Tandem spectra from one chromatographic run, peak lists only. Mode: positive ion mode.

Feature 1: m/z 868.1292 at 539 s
         m/e        Abund
     115.109          280
     117.091          201
     173.149          491
     175.133          219
     185.134          245
     209.112          245
     214.164          263
     218.792          201
     231.194          999
     232.201          237
     255.235          237
     365.136          648
     757.019          219
     864.692          254

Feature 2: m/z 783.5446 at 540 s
         m/e        Abund
     101.060           96
     115.110          132
     173.152          343
     231.196          102
     233.176          132
     309.276          132
     337.099          108
     338.112          102
     365.134          620
     366.137          199
     369.251           93
     780.588          999
     781.093          617
     781.604          487

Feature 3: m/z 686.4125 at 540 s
         m/e        Abund
     121.099          588
     124.115          529
     155.069          529
     185.128          490
     214.153          568
     327.070          607
     329.077          686
     365.138          999
     385.147          549
     504.349          568
     616.143          529
     665.452          568
     666.467          509
     684.618          646

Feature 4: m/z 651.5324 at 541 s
         m/e        Abund
     112.089           29
     115.072           59
     214.153           34
     244.969           32
     307.280           31
     309.154           29
     333.287           29
     337.103          999
     338.106          270
     338.158           34
     339.105           48
     512.733           34
     649.474           32
     649.537           36

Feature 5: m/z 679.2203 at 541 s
         m/e        Abund
     327.075          171
     337.102          499
     338.103          104
     365.134          999
     366.137          242
     383.138          217
     384.139           50
     439.202          234
     440.205           64
     495.262          113
     607.386           58
     663.451          491
     664.453          205
     665.456           50

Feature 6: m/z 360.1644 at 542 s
         m/e        Abund
     105.031          266
     106.034           36
     163.074          999
     164.077          123

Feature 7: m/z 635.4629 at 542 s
         m/e        Abund
     173.151          504
     174.153          304
     261.202          192
     283.258          999
     337.104          488
     338.102          272
     365.130          360
     366.948          192
     423.357          200
     626.979          576
     627.978          200
     629.445          200
     633.447          280
     633.560          344

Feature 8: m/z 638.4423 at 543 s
         m/e        Abund
     115.108          168
     116.114          118
     173.152          118
     233.174           89
     289.238          111
     337.103          171
     626.973          226
     627.477          166
     629.961           91
     634.896           91
     635.489          984
     635.987          999
     636.491          291
     636.566          116

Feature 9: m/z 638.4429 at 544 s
         m/e        Abund
     115.110           94
     173.151          193
     231.188           76
     233.172          100
     338.106           77
     626.972          171
     627.473          223
     627.979          122
     629.450           68
     629.949           72
     635.488          999
     635.989          701
     636.489          284
     636.556           69

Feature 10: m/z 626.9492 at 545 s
         m/e        Abund
     115.108          454
     173.150          999
     175.129          424
     231.192          424
     233.175          492
     243.176          537
     269.715          431
     272.197          424
     291.223          424
     298.748          454
     328.264          348
     330.236          341
     624.521          348
     624.780          356

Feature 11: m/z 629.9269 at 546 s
         m/e        Abund
     117.089          206
     173.152          547
     231.191          268
     243.174          198
     269.719          195
     272.198          231
     281.242          195
     283.261          279
     327.761          213
     341.262          180
     347.273          224
     626.970          999
     627.477          716
     627.975          371

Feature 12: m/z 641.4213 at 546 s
         m/e        Abund
     173.152           44
     231.193           31
     243.175           26
     272.191           38
     309.277           25
     365.128           30
     429.282           34
     629.449           96
     629.957           38
     630.458           45
     637.966          943
     638.468          999
     638.967          439
     639.470          177

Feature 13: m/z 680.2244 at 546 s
         m/e        Abund
     327.077           28
     337.102          521
     338.107          131
     365.133          999
     366.137          250
     367.137           60
     368.139           30
     663.448           52
     664.460           52

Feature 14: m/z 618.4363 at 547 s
         m/e        Abund
     129.054          419
     130.061          344
     173.149          999
     175.127          398
     233.167          623
     255.196          430
     291.211          677
     307.149          451
     311.289          473
     327.248          365
     365.127          430
     599.449          763
     600.463          322
     616.474          860

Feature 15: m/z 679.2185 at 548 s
         m/e        Abund
     283.261           23
     284.264           26
     337.101          542
     338.105           77
     339.112           24
     365.134          999
     366.137          299
     367.140           38
     663.451           32
     664.464           22
     676.610           22

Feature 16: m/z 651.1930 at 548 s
         m/e        Abund
     337.102          999
     338.106          225
     339.107           40
     365.121           31
     647.598           24
     648.425           48
     648.493           30
     648.935           35
     649.509          124

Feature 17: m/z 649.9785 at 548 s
         m/e        Abund
     255.229           73
     283.261           29
     337.102          999
     338.106          205
     646.588           23
     646.916           28
     646.973           38
     647.602           26
     648.432           43
     648.477           20

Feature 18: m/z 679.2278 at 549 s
         m/e        Abund
     283.256           43
     284.267           25
     337.102          501
     338.106          116
     365.133          999
     366.137          301
     367.139           32
     495.267           23
     663.445           21
     676.601           22

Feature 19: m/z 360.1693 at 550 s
         m/e        Abund
     105.032          312
     106.035           31
     163.073          999
     164.076          109

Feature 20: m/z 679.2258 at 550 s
         m/e        Abund
     283.263           26
     284.265           23
     337.102          714
     338.104          114
     339.112           34
     365.133          999
     366.136          218
     367.141           29
     663.453           29
     676.613           21
     677.609           20

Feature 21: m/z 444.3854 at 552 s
         m/e        Abund
      99.046           79
     111.116           62
     163.067           67
     163.130          120
     251.040           67
     258.245           70
     265.255           64
     299.289           67
     309.276          999
     310.282          164
     328.236           88
     337.102           85
     427.375          170
     436.266           82

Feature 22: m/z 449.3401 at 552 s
         m/e        Abund
     113.059          131
     145.118          125
     169.044          155
     226.948          137
     281.137          131
     309.271          149
     311.290          214
     313.155          125
     365.134          999
     366.133          297
     367.139          131
     367.238          155
     381.055          131
     407.343          143

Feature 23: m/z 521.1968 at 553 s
         m/e        Abund
     103.019          526
     105.031          631
     177.086          526
     179.153          657
     206.889          631
     217.917          631
     244.093          552
     261.107          605
     322.166          578
     335.192          605
     365.133          841
     380.304          578
     479.407          552
     519.401          999

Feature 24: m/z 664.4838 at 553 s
         m/e        Abund
     199.170          163
     243.168          170
     337.103          176
     338.107          333
     353.083          230
     365.133          999
     366.139          375
     656.806          176
     657.000          242
     661.565          327
     661.609          254
     661.839          170
     662.546          303
     662.610          163

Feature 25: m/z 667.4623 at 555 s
         m/e        Abund
     117.089          193
     173.151          125
     231.192          174
     325.192          146
     337.108          118
     365.133          168
     366.147          112
     495.271          106
     656.483          106
     656.993          196
     664.508          956
     664.790          112
     665.006          999
     665.515          389

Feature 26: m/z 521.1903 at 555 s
         m/e        Abund
      98.983          940
     105.032          647
     106.037          764
     123.048          823
     177.092          940
     221.101          735
     223.891          676
     246.122          764
     269.849          676
     365.131          882
     383.245          793
     427.375          793
     507.411          764
     519.445          999

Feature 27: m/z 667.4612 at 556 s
         m/e        Abund
     115.109          148
     117.087          100
     173.153           82
     175.132           68
     231.192           89
     365.134           81
     655.990          169
     656.493          101
     656.994           89
     658.969           72
     664.508          999
     665.012          825
     665.512          393
     665.563          109

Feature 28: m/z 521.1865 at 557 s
         m/e        Abund
      98.984          605
     115.106          657
     123.041          736
     146.106          684
     147.113          578
     177.085          841
     217.119          552
     233.026          736
     239.137          710
     251.043          552
     321.169          999
     329.264          736
     338.118          578
     343.226          552

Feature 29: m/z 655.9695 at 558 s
         m/e        Abund
     115.110          441
     173.151          599
     175.131          306
     231.188          746
     233.174          447
     289.237          423
     298.737          323
     301.212          288
     309.275          646
     327.758          411
     337.102          999
     338.103          835
     365.134          288
     379.252          423

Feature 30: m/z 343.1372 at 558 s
         m/e        Abund
     105.032          352
     106.037          105
     135.083           41
     155.079           41
     163.074          999
     163.138           33
     164.076          135
     165.080           33
     166.090           33
     193.109           43
     305.171           41
     327.059           36
     340.285           35
     341.266           54

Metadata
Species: Homo sapiens
Instrument: maXis
This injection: material: skin swab
Data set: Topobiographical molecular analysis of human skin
